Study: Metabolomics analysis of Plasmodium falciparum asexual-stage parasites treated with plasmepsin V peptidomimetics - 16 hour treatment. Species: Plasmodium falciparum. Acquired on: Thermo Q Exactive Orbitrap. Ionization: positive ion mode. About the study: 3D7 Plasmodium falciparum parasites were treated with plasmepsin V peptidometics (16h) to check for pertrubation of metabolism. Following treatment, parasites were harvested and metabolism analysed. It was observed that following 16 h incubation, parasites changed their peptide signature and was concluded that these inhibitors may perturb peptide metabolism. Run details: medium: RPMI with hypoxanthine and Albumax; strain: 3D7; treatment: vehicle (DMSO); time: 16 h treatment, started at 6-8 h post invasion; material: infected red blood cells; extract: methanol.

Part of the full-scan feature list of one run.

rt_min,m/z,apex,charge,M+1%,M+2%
27.65,349.766,2.0e5,-,-,-
27.65,548.865,1.1e5,-,-,-
27.65,210.148,1.1e5,-,-,-
27.67,171.112,1.5e5,-,-,-
27.67,212.164,1.2e5,-,-,-
27.67,167.106,1.1e5,-,-,-
27.67,316.284,1.1e5,-,-,-
27.67,284.961,1.1e5,-,-,-
27.67,252.143,5.5e4,-,-,-
27.68,249.184,3.9e5,-,-,-
27.68,331.001,2.6e5,-,-,-
27.68,111.117,2.3e5,-,-,-
27.68,172.169,1.4e5,-,-,-
27.68,716.828,1.2e5,-,-,-
27.68,212.935,1.2e5,-,-,-
27.68,252.928,5.2e4,-,-,-
27.68,107.070,3.8e4,-,-,-
27.70,340.293,2.0e5,-,-,-
27.70,191.164,1.9e5,-,-,-
27.70,153.127,1.5e5,-,-,-
27.70,195.138,1.4e5,-,-,-
27.70,290.185,1.3e5,-,-,-
27.70,251.200,5.8e4,-,-,-
27.70,211.133,5.3e4,-,-,-
27.72,453.447,2.6e5,-,-,-
27.72,340.326,2.5e5,-,-,-
27.72,294.206,2.4e5,-,-,-
27.72,227.212,2.1e5,-,-,-
27.72,205.086,2.1e5,-,-,-
27.72,383.216,1.9e5,-,-,-
27.72,800.809,1.9e5,-,-,-
27.72,397.283,1.6e5,-,-,-
27.72,399.249,1.4e5,-,-,-
27.72,251.185,6.7e4,-,-,-
27.72,173.165,5.3e4,-,-,-
27.73,318.899,2.3e5,-,-,-
27.73,632.846,1.6e5,-,-,-
27.73,428.889,1.6e5,-,-,-
27.75,227.199,3.2e5,-,-,-
27.75,400.243,2.6e5,-,-,-
